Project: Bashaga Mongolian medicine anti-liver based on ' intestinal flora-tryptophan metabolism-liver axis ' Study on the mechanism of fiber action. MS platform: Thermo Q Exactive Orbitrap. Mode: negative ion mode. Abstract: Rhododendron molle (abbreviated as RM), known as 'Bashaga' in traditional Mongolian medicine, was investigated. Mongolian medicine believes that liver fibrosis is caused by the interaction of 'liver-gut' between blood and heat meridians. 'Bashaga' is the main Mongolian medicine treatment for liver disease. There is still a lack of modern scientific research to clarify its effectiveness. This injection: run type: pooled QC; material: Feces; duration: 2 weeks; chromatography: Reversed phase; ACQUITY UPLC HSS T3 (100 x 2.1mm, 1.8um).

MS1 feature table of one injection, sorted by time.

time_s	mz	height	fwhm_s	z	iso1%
209	417.2130	1.6e5	27	-	-
209	401.1637	1.5e5	23	-	-
209	399.2025	1.5e5	30	-	-
209	445.1900	1.4e5	29	-	-
209	410.2398	1.4e5	10	-	-
209	451.2008	1.3e5	40	-	-
209	615.2843	1.3e5	19	-	-
209	228.0746	1.3e5	28	-	-
209	379.1432	1.3e5	34	-	-
209	489.1800	1.2e5	34	-	-
209	555.3172	1.1e5	23	-	-
211	283.1188	5.2e5	17	-	-
211	247.1549	4.7e5	8	-	-
211	415.1796	4.4e5	17	-	-
211	357.1920	4.2e5	25	-	-
211	269.1395	4.2e5	32	-	-
211	571.2536	4.1e5	13	-	-
211	525.3072	3.6e5	30	-	-
211	321.1820	3.5e5	8	-	-
211	335.1172	3.0e5	21	-	-
211	233.0429	2.8e5	8	-	-
211	264.9807	2.5e5	6	-	-
211	381.1588	2.2e5	19	-	-
211	425.1851	2.1e5	38	-	-
211	439.2697	2.0e5	15	-	-
211	267.0910	2.0e5	19	-	-
211	383.2440	1.8e5	13	-	-
211	185.0812	1.8e5	10	-	-
211	513.3078	1.7e5	25	-	-
211	377.1973	1.6e5	21	-	-
211	421.2810	1.5e5	21	-	-
211	319.1303	1.5e5	23	-	-
211	559.2577	1.5e5	19	-	-
211	573.2734	1.3e5	21	-	-
213	127.0753	4.9e5	13	-	-
213	341.1970	4.7e5	28	-	-
213	385.2234	4.4e5	32	-	-
213	351.1118	4.2e5	10	-	-
213	297.1707	3.6e5	28	-	-
213	311.1501	3.3e5	25	-	-
213	495.2961	3.3e5	26	-	-
213	405.2496	3.2e5	30	-	-
213	337.1328	3.2e5	15	-	-
213	409.2232	3.2e5	28	-	-
213	433.1902	3.1e5	23	-	-
213	489.2702	3.0e5	15	-	-
213	279.0909	2.8e5	17	-	-
213	351.2178	2.7e5	32	-	-
213	197.0812	2.7e5	8	-	-
213	539.3224	2.6e5	32	-	-
213	267.1238	2.4e5	30	-	-
213	447.1692	2.3e5	40	-	-
213	437.2541	2.3e5	26	-	-
213	653.3380	2.3e5	8	-	-
213	327.1814	2.0e5	28	-	-
213	135.0440	2.0e5	11	-	-
213	433.2441	1.9e5	17	-	-
213	553.3385	1.9e5	19	-	-
213	263.1288	1.8e5	19	-	-
213	437.2209	1.8e5	17	-	-
213	231.1597	1.8e5	17	-	-
213	419.1844	1.8e5	15	-	-
213	503.2321	1.7e5	17	-	-
213	325.1307	1.6e5	19	-	-
213	571.2188	1.5e5	11	-	-
213	341.1603	1.5e5	19	-	-
213	543.2633	1.4e5	21	-	-
213	406.2083	1.4e5	19	-	-
213	397.2231	1.3e5	23	-	-
213	415.1427	1.3e5	23	-	-
213	471.1695	1.1e5	32	-	-
213	545.2782	1.0e5	21	-	-
213	399.1480	9.2e4	11	-	-
216	315.1815	5.1e5	38	-	-
216	359.1145	4.7e5	21	-	-
216	433.1505	3.1e5	9	-	-
216	235.1008	2.7e5	9	-	-
216	551.3234	2.5e5	23	-	-
216	483.2059	2.4e5	17	-	-
216	295.1187	2.2e5	15	-	-
216	261.1130	2.1e5	19	-	-
216	541.3384	2.1e5	23	-	-
216	450.2353	1.8e5	21	-	-
216	419.2652	1.5e5	32	-	-
216	643.3340	1.4e5	6	-	-
216	483.2606	1.4e5	28	-	-
216	435.2386	1.4e5	28	-	-
216	371.1714	1.3e5	36	-	-
216	455.1751	1.2e5	15	-	-
216	565.3392	1.2e5	15	-	-
216	519.2959	1.2e5	23	-	-
216	423.2028	1.1e5	28	-	-
216	415.1974	9.8e4	38	-	-
216	555.2628	9.7e4	28	-	-
218	343.1765	2.4e5	21	-	-
220	381.2285	5.2e5	13	-	-
220	345.1346	5.2e5	13	-	-
220	420.2141	4.9e5	6	-	-
220	419.1354	4.8e5	17	-	-
220	365.1970	4.8e5	41	-	-
220	279.1238	4.6e5	13	-	-
220	299.1863	4.5e5	26	-	-
220	401.2182	4.4e5	28	-	-
220	514.2839	4.4e5	9	-	-
220	337.1661	3.5e5	15	-	-
220	500.2977	3.3e5	9	-	-
220	393.0654	3.0e5	13	-	-
220	408.2244	3.0e5	15	-	-
220	449.1455	2.6e5	6	-	-
220	601.2293	2.6e5	9	-	-
220	537.3074	2.3e5	21	-	-
220	452.2507	2.3e5	28	-	-
220	445.3281	1.9e5	9	-	-
220	569.3336	1.7e5	26	-	-
220	253.1445	1.7e5	28	-	-
220	575.2871	1.6e5	9	-	-
220	541.2471	1.4e5	28	-	-
220	413.1636	1.4e5	21	-	-
220	273.0779	1.2e5	19	-	-
220	355.2492	1.2e5	13	-	-
220	259.1816	1.2e5	19	-	-
220	465.2486	1.1e5	15	-	-
220	313.2021	1.1e5	24	-	-
220	561.2730	1.0e5	13	-	-
220	413.2178	9.3e4	21	-	-
222	481.3173	4.9e5	15	1	26
222	513.3434	4.8e5	26	1	32
222	395.2086	2.4e5	13	-	-
222	483.2370	1.9e5	9	-	-
222	507.2966	1.8e5	23	-	-
222	567.3536	1.7e5	21	-	-
222	521.3118	1.6e5	19	-	-
222	445.2259	1.6e5	15	-	-
222	881.3968	1.5e5	13	-	-
222	493.2805	1.3e5	28	-	-
222	407.2079	1.0e5	17	-	-
222	236.0722	8.8e4	17	-	-
224	515.3127	3.1e5	11	-	-
224	391.2707	2.8e5	32	-	-
224	503.3016	2.5e5	23	-	-
224	343.1195	2.3e5	11	-	-
224	581.1663	1.8e5	9	-	-
224	482.2609	1.6e5	9	-	-
224	257.1758	1.4e5	15	-	-
224	525.3433	1.3e5	13	-	-
224	551.3587	1.2e5	11	-	-
224	277.1082	1.2e5	28	-	-
224	463.2913	8.9e4	11	-	-
224	878.3699	6.7e4	17	-	-
224	847.3543	6.6e4	17	-	-
224	407.2440	6.6e4	15	-	-
226	227.0922	5.2e5	11	-	-
226	349.0851	4.4e5	6	-	-
226	430.2269	4.2e5	13	1	46
226	485.2216	4.2e5	15	1	34
226	479.3015	4.0e5	17	-	-
226	375.2755	3.9e5	17	-	-
226	377.1247	3.8e5	11	-	-
226	355.1223	3.7e5	11	-	-
226	267.1602	3.6e5	19	-	-
226	537.3433	3.6e5	13	1	26
226	633.2931	3.4e5	11	1	41
226	523.3046	1.9e5	15	-	-
226	388.2424	1.6e5	23	-	-
226	407.3004	1.5e5	19	-	-
226	605.2980	1.5e5	15	-	-
226	329.1972	1.5e5	32	-	-
226	457.1906	1.4e5	15	-	-
226	452.2736	1.1e5	6	-	-
226	467.2113	9.4e4	28	-	-
226	337.2023	7.9e4	11	-	-
228	132.8667	4.6e5	23	-	-
228	134.8639	3.1e5	19	-	-
228	363.2389	2.9e5	11	-	-
228	509.3121	2.8e5	24	1	30
228	353.2336	2.7e5	17	1	28
228	145.0860	2.5e5	6	-	-
228	344.1504	2.4e5	9	-	-
228	224.8266	2.0e5	13	-	-
228	429.2518	1.9e5	9	-	-
228	136.8621	1.5e5	15	-	-
228	222.8295	1.4e5	11	-	-
228	549.3074	1.2e5	11	-	-
228	395.2439	1.1e5	19	-	-
228	484.2548	1.0e5	11	-	-
228	385.1870	5.4e4	15	-	-
231	673.2912	5.0e5	9	-	-
231	139.1118	4.2e5	9	-	-
231	413.2566	2.5e5	11	-	-
231	401.2545	2.4e5	17	-	-
231	255.1601	2.4e5	19	-	-
231	183.1019	2.3e5	9	-	-
231	505.3178	2.1e5	21	-	-
231	295.1550	1.9e5	38	-	-
231	316.1350	1.9e5	22	-	-
231	607.3138	1.8e5	11	1	32
231	411.2034	1.3e5	47	-	-
231	199.1333	1.1e5	9	-	-
231	323.1248	6.4e4	6	-	-
233	567.2633	3.0e5	17	1	29
233	269.1759	2.7e5	30	-	-
233	257.0819	2.1e5	6	-	-
235	445.2008	6.0e4	21	-	-
237	193.0863	3.3e5	9	-	-
239	523.2006	1.4e5	9	-	-
239	629.2609	1.1e5	9	-	-
239	399.1845	1.1e5	11	-	-
239	583.2946	9.8e4	24	-	-
239	643.2394	7.9e4	13	-	-
239	519.3167	6.9e4	9	-	-
241	365.2334	5.2e5	19	1	16
241	363.2179	5.2e5	22	1	23
241	535.3277	4.8e5	11	1	29
241	486.2710	4.7e5	9	1	24
241	611.3446	3.5e5	9	1	31
241	419.2440	3.3e5	11	1	27
241	415.1796	3.2e5	11	-	-
241	433.2593	3.1e5	11	-	-
241	466.2660	2.9e5	9	-	-
241	477.2860	2.6e5	11	1	27
241	569.3153	2.6e5	11	-	-
241	491.2633	2.6e5	15	-	-
241	503.3015	2.5e5	11	-	-
241	613.2293	2.4e5	9	-	-
241	267.1602	2.3e5	11	-	-
241	134.8640	2.3e5	11	-	-
241	493.3174	2.3e5	11	-	-
241	491.3019	2.1e5	15	1	30
241	413.1637	2.0e5	11	-	-
241	449.2545	2.0e5	13	-	-
241	583.2186	1.7e5	13	-	-
241	379.2492	1.7e5	11	-	-
241	528.3171	1.6e5	11	-	-
241	525.3433	1.6e5	11	-	-
241	159.8777	1.5e5	39	-	-
241	485.2217	1.5e5	13	-	-
241	213.1127	1.5e5	15	-	-
241	401.2334	1.5e5	9	-	-
241	239.0922	1.5e5	13	-	-
241	421.2266	1.4e5	9	-	-
241	495.2962	1.4e5	11	-	-
241	585.3094	1.3e5	11	-	-
241	139.8717	1.2e5	11	-	-
241	161.8748	1.2e5	9	-	-
241	307.1553	1.1e5	13	-	-
241	449.2906	1.1e5	19	-	-
241	399.2032	1.1e5	11	-	-
241	433.1901	1.1e5	13	-	-
241	399.1477	1.1e5	11	-	-
241	415.2342	1.1e5	11	-	-
241	473.2542	1.0e5	28	-	-
241	465.2866	9.8e4	11	-	-
241	465.2499	9.7e4	11	-	-
241	471.2410	9.5e4	9	-	-
241	355.2128	9.0e4	13	-	-
241	565.2474	9.0e4	11	-	-
241	601.3051	8.8e4	13	-	-
241	465.3046	8.7e4	32	-	-
241	539.3585	8.1e4	13	-	-
241	401.1999	8.1e4	20	-	-
241	541.2841	7.9e4	11	-	-
241	439.2700	6.7e4	22	-	-
241	309.1709	6.2e4	28	-	-
241	434.2397	5.6e4	17	-	-
243	299.1863	3.6e5	13	-	-
243	393.2284	2.9e5	15	-	-
243	164.8352	2.8e5	28	-	-
243	347.1516	2.5e5	11	-	-
243	273.0769	2.3e5	9	-	-
243	435.2749	2.2e5	9	-	-
243	461.2911	2.2e5	20	-	-
243	467.2317	2.2e5	9	-	-
243	523.3042	1.9e5	13	-	-
243	551.3590	1.9e5	11	-	-
243	359.2804	1.6e5	9	-	-
243	464.2187	1.5e5	7	-	-
243	429.1943	1.4e5	9	-	-
243	136.8620	1.4e5	11	-	-
243	145.8611	1.4e5	13	-	-
243	395.2438	1.3e5	26	-	-
243	414.2321	1.2e5	11	-	-
243	436.2554	1.1e5	11	-	-
243	495.3328	1.1e5	13	-	-
243	408.2244	1.1e5	9	-	-
243	481.2797	9.9e4	15	-	-
243	373.2232	9.4e4	13	-	-
243	311.1865	8.2e4	24	-	-
243	447.2749	7.2e4	28	-	-
243	120.8976	5.9e4	15	-	-
243	221.0815	4.8e4	17	-	-
243	464.3099	4.7e4	9	-	-
243	453.2506	4.6e4	33	-	-
243	469.2638	4.3e4	20	-	-
243	259.1552	4.2e4	9	-	-
246	279.1601	4.4e5	7	-	-
246	425.3023	3.8e5	9	-	-
246	403.2494	3.2e5	13	1	22
246	293.1395	2.8e5	9	-	-
246	523.3271	2.5e5	13	1	30
246	555.2994	2.3e5	9	-	-
246	553.3383	2.2e5	15	1	30
246	225.1128	2.0e5	17	-	-
246	569.2397	1.6e5	7	-	-
246	501.2850	1.4e5	11	-	-
246	267.1239	1.2e5	11	-	-
246	514.3468	1.0e5	15	-	-
246	342.2005	9.5e4	13	-	-
246	149.9121	9.4e4	17	-	-
246	443.2564	9.2e4	13	-	-
246	181.1226	6.6e4	11	-	-
248	244.0435	3.7e5	7	-	-
248	553.3195	1.5e5	31	-	-
248	507.2049	8.8e4	9	-	-
250	271.1340	3.7e5	7	-	-
250	367.2488	2.8e5	9	1	23
250	503.3380	1.4e5	17	-	-
250	371.1532	5.7e4	9	-	-
252	553.2841	4.6e5	18	1	28
252	347.1864	2.6e5	11	-	-
252	355.2491	2.0e5	13	1	20
252	503.2322	1.4e5	9	-	-
252	497.3483	1.2e5	15	-	-
252	316.1167	1.2e5	22	-	-
252	134.8935	1.1e5	24	-	-
252	111.0187	9.3e4	30	-	-
252	277.1081	9.2e4	17	-	-
252	430.1977	8.1e4	11	-	-
252	413.1241	7.6e4	9	-	-
252	249.8487	6.5e4	70	-	-
252	463.2708	6.2e4	13	-	-
252	278.6062	5.7e4	22	-	-
252	144.9222	4.8e4	18	-	-
252	134.0460	4.2e4	18	-	-
252	253.1080	4.1e4	9	-	-
254	293.1066	3.5e5	15	-	-
254	569.3147	1.5e5	13	-	-
257	357.0617	2.7e5	9	-	-
257	299.0559	2.5e5	9	-	-
257	191.8543	2.4e5	26	-	-
257	149.9935	2.2e5	13	-	-
257	226.8235	1.9e5	13	-	-
257	112.9844	1.7e5	37	-	-
257	177.0548	1.4e5	7	-	-
257	397.2219	1.0e5	15	-	-
257	129.9745	9.7e4	13	-	-
257	335.1865	7.1e4	31	-	-
257	445.1141	6.4e4	15	-	-
257	130.0398	2.9e4	15	-	-
259	106.0397	2.5e5	11	-	-
259	185.8649	1.4e5	15	-	-
259	145.9296	2.9e4	22	-	-
261	193.8148	5.2e5	18	-	-
261	397.0378	5.1e5	9	-	-
261	423.9749	4.4e5	9	1	16
261	174.9552	3.9e5	233	-	-
261	501.3222	3.6e5	9	-	-
261	371.2439	3.5e5	26	-	-
261	224.8030	3.0e5	9	-	-
261	357.1344	2.5e5	11	-	-
261	475.2685	2.4e5	28	-	-
261	135.9698	2.3e5	15	-	-
261	581.2786	2.3e5	15	1	41
261	343.1187	2.3e5	15	-	-
261	517.3172	2.0e5	13	-	-
261	191.9455	2.0e5	28	-	-
261	392.1830	2.0e5	22	-	-
261	377.1995	1.8e5	22	-	-
261	212.8840	1.7e5	28	-	-
261	163.0390	1.6e5	11	-	-
261	528.3175	1.4e5	11	-	-
261	489.2855	1.3e5	20	-	-
261	361.2016	1.2e5	7	-	-
261	533.3114	1.1e5	39	-	-
261	203.7984	1.1e5	22	-	-
261	349.1685	1.0e5	20	-	-
261	345.1369	9.9e4	15	-	-
261	158.8457	9.2e4	15	-	-
261	115.0387	7.7e4	11	-	-
261	545.2796	7.6e4	11	-	-
261	357.2283	7.5e4	37	-	-
261	473.2753	6.5e4	39	-	-
261	529.2836	6.4e4	18	-	-
261	531.2971	5.9e4	39	-	-
261	419.2105	5.8e4	18	-	-
261	123.0075	5.0e4	18	-	-
261	542.3162	4.1e4	13	-	-
263	186.8968	4.0e5	74	-	-
263	503.3016	3.7e5	11	1	32
263	207.9305	1.1e5	28	-	-
263	566.2502	8.2e4	9	-	-
263	239.1285	5.8e4	24	-	-
263	122.0235	4.4e4	61	-	-
263	498.7838	2.6e4	15	-	-
265	308.8638	1.3e5	24	-	-
268	279.6142	5.2e5	18	2	27
268	211.1334	5.1e5	11	-	-
268	116.9273	4.7e5	9	-	-
268	567.2997	4.4e5	11	1	34
268	941.5104	4.1e5	11	1	43
268	463.3069	3.5e5	15	1	27
